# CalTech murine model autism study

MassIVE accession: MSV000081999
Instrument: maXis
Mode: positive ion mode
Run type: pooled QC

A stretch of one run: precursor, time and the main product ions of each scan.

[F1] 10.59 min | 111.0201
78.999	260
87.008	135
88.004	399
91.008	190
96.988	132
97.009	999
98.009	182
99.015	116
100.017	155
106.012	225
109.018	209
111.020	77

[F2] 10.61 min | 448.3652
86.098	546
123.117	187
149.025	187
152.966	237
152.993	244
162.943	172
163.010	165
164.017	187
171.137	733
172.991	194
181.086	187
188.000	165
190.993	216
200.144	187
209.042	201
219.005	201
220.984	165
231.030	180
249.044	172
266.846	165
277.068	172
367.193	201
391.183	216
425.823	589
426.326	338
426.824	172
431.185	187
448.364	999

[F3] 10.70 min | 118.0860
91.056	76
118.087	999

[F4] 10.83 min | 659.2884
133.084	89
138.051	129
195.124	109
207.008	97
233.189	89
261.145	93
274.046	133
300.292	77
308.294	89
312.077	146
351.339	105
374.970	85
381.943	109
404.253	97
407.197	101
447.139	109
483.898	81
488.125	85
497.283	121
519.389	154
562.399	81
613.575	105
639.127	97
651.974	178
655.541	85
657.336	85
657.428	117
659.290	999

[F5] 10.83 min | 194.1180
107.048	81
128.966	84
135.043	222
152.144	34
169.953	62
170.960	75
183.822	100
194.115	999

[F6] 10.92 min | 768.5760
133.089	24
146.984	42
164.009	33
166.063	35
184.074	999
185.079	113
195.003	31
239.239	31
263.244	24
330.282	35
341.306	74
464.305	41
623.502	32
624.502	56
625.511	138
626.505	34
627.537	347
628.543	105
629.541	28
707.496	87
708.511	32
723.499	57
727.450	26
764.536	50
765.529	36
766.448	40
766.561	284
768.575	341

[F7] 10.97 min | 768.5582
86.096	28
95.084	25
97.101	43
125.003	38
133.101	27
146.982	107
164.014	54
184.074	999
310.310	25
341.307	77
577.525	28
587.538	23
623.510	29
624.513	55
625.522	238
626.510	69
627.539	386
628.540	135
629.547	29
629.583	29
707.503	68
709.505	52
727.470	29
728.460	24
765.552	45
766.419	38
766.547	303
768.560	326

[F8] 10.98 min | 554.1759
167.055	62
207.036	149
209.033	71
223.063	397
224.062	105
225.045	372
226.044	49
265.026	62
266.999	124
268.008	71
281.053	236
282.044	56
283.052	74
285.014	67
286.013	50
287.009	86
297.077	113
299.063	384
355.070	579
356.071	166
357.067	86
362.997	50
371.101	999
372.101	209
373.098	189
374.113	57
550.618	55
551.632	72

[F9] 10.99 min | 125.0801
83.061	563
107.033	400
115.963	999
116.962	254

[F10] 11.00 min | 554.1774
207.034	69
223.064	742
224.066	136
225.044	173
266.994	61
281.051	138
283.041	65
284.043	35
285.009	61
297.084	156
298.342	36
299.064	262
300.064	54
355.071	372
356.072	125
357.067	55
371.100	999
372.103	199
372.963	31
373.101	146
388.925	31
411.248	37
411.784	38
412.323	39
445.132	78
550.626	34
551.630	89
552.641	35

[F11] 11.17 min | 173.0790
113.132	52
125.965	62
142.080	105
173.082	999

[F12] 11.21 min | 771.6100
125.001	23
184.074	999
185.074	37
195.002	23
341.301	23
625.518	21
626.527	53
627.530	208
628.534	67
629.554	40
767.562	57
768.450	21
768.562	155
769.552	68
771.608	120

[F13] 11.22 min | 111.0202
83.999	82
88.004	646
91.010	107
96.989	114
97.010	999
98.002	164
100.011	221
101.013	243
104.064	54
106.018	164
109.015	86

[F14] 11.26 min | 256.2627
82.063	38
83.087	32
84.079	26
146.963	33
173.959	29
183.192	33
191.962	32
196.089	16
200.099	33
225.237	34
238.253	42
239.146	50
241.093	23
244.162	54
256.263	999

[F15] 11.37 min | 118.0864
116.760	98
116.973	107
117.958	135
118.086	999

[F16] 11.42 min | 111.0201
79.001	659
79.998	222
88.006	999
92.007	137
97.011	731
98.006	235
99.855	111
106.018	170
109.019	646

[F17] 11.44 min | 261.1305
115.965	110
151.110	110
162.064	87
175.102	94
201.113	65
210.881	68
259.129	120
261.130	999

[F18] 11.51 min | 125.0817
80.049	139
101.941	144
116.968	121
125.083	999

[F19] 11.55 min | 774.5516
124.998	38
184.074	999
185.075	74
195.004	26
385.273	29
637.521	43
756.559	41
770.595	82
771.511	27
771.600	119
772.541	69
772.609	80
774.561	231

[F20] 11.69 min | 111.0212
83.997	160
88.004	999
92.985	213
97.009	626
98.000	113
100.015	646
101.012	160
111.020	213

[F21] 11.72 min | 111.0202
79.002	212
88.006	652
89.002	300
97.010	999
100.011	241
106.013	170

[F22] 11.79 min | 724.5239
119.083	93
121.100	75
143.087	106
146.980	537
184.073	367
189.164	77
190.130	73
201.105	66
266.281	104
269.223	97
330.290	124
361.274	999
362.281	135
364.261	330
365.261	93
413.209	106
484.295	100
523.471	413
524.474	81
545.451	288
546.446	95
547.492	70
583.510	340
584.521	143
669.448	234
685.435	77
721.607	116
724.523	831

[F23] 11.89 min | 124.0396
80.048	55
124.039	999

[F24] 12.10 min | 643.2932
119.085	54
205.044	23
216.126	30
221.980	36
262.245	27
276.246	36
284.267	31
290.146	28
300.294	37
308.298	77
335.347	134
340.353	47
350.248	34
365.130	16
470.101	28
511.389	26
581.442	17
594.598	34
625.338	24
628.609	23
629.592	24
640.329	21
640.393	27
640.526	61
640.593	27
640.916	31
641.175	27
643.299	999

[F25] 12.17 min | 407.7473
86.096	634
87.098	269
125.001	999
139.999	376
140.977	408
145.015	311
154.972	279
163.017	398
167.999	322
170.997	354
174.989	408
180.992	333
184.074	666
184.988	387
185.011	462
189.000	311
195.997	279
226.055	279
231.057	322
237.106	311
240.093	279
273.040	311
299.043	333
334.174	462
337.164	623
339.178	548
357.199	344
367.197	398

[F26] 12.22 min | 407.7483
81.068	287
83.086	277
87.101	326
125.001	534
145.100	366
151.015	287
161.133	297
167.013	287
170.997	435
184.075	643
184.989	326
185.009	653
187.005	485
189.005	267
191.003	425
195.066	317
197.021	317
213.018	554
217.035	692
260.008	574
335.177	267
337.164	999
338.170	297
339.159	297
349.112	326
352.182	287
389.757	267
407.752	356

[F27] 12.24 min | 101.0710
83.087	102
101.070	999

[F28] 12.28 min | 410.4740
81.071	42
86.098	68
125.001	47
140.983	36
143.001	34
150.980	43
163.012	88
173.009	36
184.073	236
184.985	84
185.012	59
188.985	41
199.003	55
211.000	42
219.041	41
225.111	54
231.068	46
235.100	56
236.886	50
316.208	36
325.208	41
337.180	79
339.171	37
359.082	42
367.267	40
408.261	84
408.747	54
410.475	999

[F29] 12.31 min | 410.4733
86.097	61
154.963	36
157.017	32
158.954	27
158.991	43
163.013	81
174.990	74
184.072	56
185.005	37
189.007	56
200.994	38
203.031	26
205.059	27
214.051	26
225.039	39
226.056	26
239.978	29
247.098	30
316.027	31
336.143	26
337.168	135
339.167	91
392.402	30
399.764	37
407.757	30
408.407	27
408.735	71
410.474	999

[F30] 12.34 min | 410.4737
81.071	31
157.996	28
159.013	29
163.017	41
170.996	37
184.072	83
189.004	30
191.006	33
197.010	34
199.093	36
203.027	29
210.925	37
225.045	45
230.063	44
240.103	30
272.993	31
289.142	35
337.139	32
337.166	70
338.168	48
339.138	46
339.169	37
340.168	60
349.186	35
406.732	30
408.257	33
408.745	35
410.473	999

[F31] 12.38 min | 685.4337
129.089	27
165.098	35
184.073	356
236.084	28
251.190	39
258.160	28
261.164	32
299.067	40
371.094	25
384.145	40
411.303	26
439.145	27
445.147	32
495.275	29
496.264	71
497.174	39
497.251	30
498.563	34
594.757	33
609.427	41
664.449	40
665.466	33
679.731	26
681.497	33
682.571	27
682.627	29
683.544	26
685.432	999

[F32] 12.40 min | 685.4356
81.031	19
86.098	17
135.078	20
184.049	20
184.074	149
203.181	16
211.022	17
252.979	22
312.246	17
313.102	15
355.068	52
356.082	15
359.026	30
372.092	15
384.153	16
429.093	26
476.385	19
496.285	21
545.463	16
608.406	17
664.464	35
665.465	56
670.748	17
682.574	16
682.608	37
683.345	15
683.623	15
685.438	999

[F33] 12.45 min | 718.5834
125.001	33
166.063	23
184.074	999
185.080	38
256.262	59
257.266	24
264.271	95
265.276	20
270.282	27
282.281	126
283.283	34
300.289	135
318.299	58
319.294	21
520.510	39
521.505	24
538.450	21
538.518	271
539.524	117
551.341	22
556.428	21
556.530	671
557.531	263
558.534	37
575.501	25
663.457	41
715.519	20
718.585	51

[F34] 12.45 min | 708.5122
184.074	899
185.075	101
251.049	66
284.719	59
307.106	68
327.073	84
372.095	59
383.143	189
439.205	496
440.218	134
494.062	56
495.220	71
495.266	685
496.271	173
497.287	74
551.329	464
552.329	164
564.545	129
565.552	75
607.396	539
608.396	208
609.406	87
663.456	725
664.459	363
665.469	81
705.528	57
706.543	288
708.514	999

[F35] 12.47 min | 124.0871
106.064	55
124.087	999

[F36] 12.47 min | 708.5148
184.072	630
185.075	64
189.129	46
251.044	65
313.274	53
327.079	90
383.141	264
439.205	468
440.200	191
495.267	695
496.271	121
520.450	45
551.330	406
552.326	217
553.346	70
564.553	172
565.535	46
571.462	56
572.474	51
607.314	57
607.394	495
608.394	292
663.457	864
664.456	288
705.566	182
706.538	319
706.781	63
708.508	999

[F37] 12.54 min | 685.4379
184.071	23
191.140	10
220.225	7
264.267	7
281.288	6
327.087	11
383.114	6
405.219	6
419.236	6
439.120	7
439.198	12
440.213	26
441.199	8
496.271	31
497.268	11
498.292	6
521.017	7
547.468	41
548.475	24
548.587	8
552.316	13
553.318	9
607.389	8
609.399	8
665.462	27
669.806	7
683.533	10
685.436	999

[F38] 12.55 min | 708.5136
98.989	47
184.072	423
307.111	45
327.080	177
383.140	299
384.140	63
413.230	50
439.204	475
440.202	135
495.266	551
496.276	122
502.331	46
551.328	548
552.331	243
553.302	55
564.542	193
607.388	788
608.397	175
609.389	49
663.455	838
664.401	80
664.454	392
665.457	53
705.554	48
706.533	117
706.577	83
706.775	122
708.512	999

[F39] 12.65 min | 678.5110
80.942	21
82.945	50
86.098	39
105.073	30
130.013	23
157.128	22
184.074	999
185.080	26
327.081	31
383.143	25
384.145	22
439.204	66
440.209	41
495.283	61
496.263	32
537.521	23
551.321	79
552.331	26
607.398	53
608.399	53
631.408	34
663.322	32
663.448	119
664.461	70
675.526	68
678.507	708

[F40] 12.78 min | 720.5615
83.084	20
86.097	35
184.073	999
185.078	59
478.338	20
576.523	20
577.532	55
651.437	25
717.545	35
717.801	31
718.436	27
718.539	37
720.557	285

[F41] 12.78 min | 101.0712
100.113	104
101.073	999

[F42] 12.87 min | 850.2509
146.981	108
167.058	116
184.073	225
207.034	159
223.063	434
225.043	221
267.005	160
268.006	96
281.053	375
285.009	270
297.086	260
299.062	568
341.015	160
355.072	999
356.073	204
357.066	155
359.028	237
371.101	636
372.102	369
373.102	122
415.044	112
429.087	247
430.091	121
431.096	116
445.121	316
446.125	268
519.132	111
793.479	207

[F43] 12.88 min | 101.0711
100.080	141
101.070	999

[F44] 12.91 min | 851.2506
146.977	404
184.072	516
207.029	192
225.047	316
266.998	400
281.049	176
285.011	216
297.077	284
299.062	663
305.972	184
342.009	204
355.070	999
359.028	384
371.099	631
372.107	448
373.088	192
429.084	272
669.491	348
670.488	228
721.474	204
780.559	324
793.486	256
815.210	228
848.465	184
848.548	264
848.598	236
849.606	296
851.262	424

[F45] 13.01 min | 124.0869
115.963	28
124.087	999

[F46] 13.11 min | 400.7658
166.063	91
184.074	999
209.081	101
221.228	93
223.035	98
250.072	173
252.235	101
265.219	88
270.008	140
276.008	140
293.154	241
295.161	166
308.181	91
318.132	98
371.242	228
371.750	96
372.253	179
379.245	191
380.251	145
380.317	129
380.755	101
381.749	233
389.257	484
389.327	119
389.751	285
390.254	298
398.327	104
399.251	101

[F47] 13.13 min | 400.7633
144.013	70
148.999	70
184.072	999
185.002	59
210.013	95
211.933	106
216.064	57
224.009	72
224.063	59
232.031	76
236.053	93
242.007	66
270.011	154
294.153	89
317.170	66
371.162	65
371.245	450
371.747	129
372.253	144
372.740	59
380.249	61
381.243	59
388.255	59
389.259	706
389.757	243
390.258	140
391.757	106
392.345	59

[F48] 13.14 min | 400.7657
168.979	69
184.073	999
185.023	81
224.033	108
236.049	77
238.066	67
270.006	115
286.070	69
294.160	146
298.048	77
355.658	81
369.742	69
371.238	359
371.746	223
372.244	177
377.407	117
380.251	237
380.660	115
380.760	103
381.248	218
381.755	101
383.232	79
389.261	582
389.758	247
390.259	249
391.250	91
391.752	72
392.760	72

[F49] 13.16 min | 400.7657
121.102	54
125.003	71
136.121	63
152.994	59
176.024	53
184.075	999
190.997	83
218.010	56
245.097	64
258.006	87
258.098	53
270.012	140
274.995	63
292.060	59
371.248	116
371.743	76
372.252	61
375.225	58
378.756	211
380.257	61
380.745	78
381.259	86
381.749	122
388.121	58
389.255	519
389.757	287
390.251	261
390.759	92

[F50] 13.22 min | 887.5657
123.118	41
133.099	39
135.115	29
147.117	30
184.076	31
203.180	41
267.267	36
269.227	26
283.017	44
287.242	31
339.292	50
341.306	222
342.299	38
607.526	26
625.523	78
626.491	27
626.532	29
627.455	32
627.537	999
628.540	384
629.542	200
630.554	55
868.425	38
872.422	25
872.468	37
883.522	40
884.546	29
885.540	59

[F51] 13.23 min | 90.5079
79.016	50
88.004	999
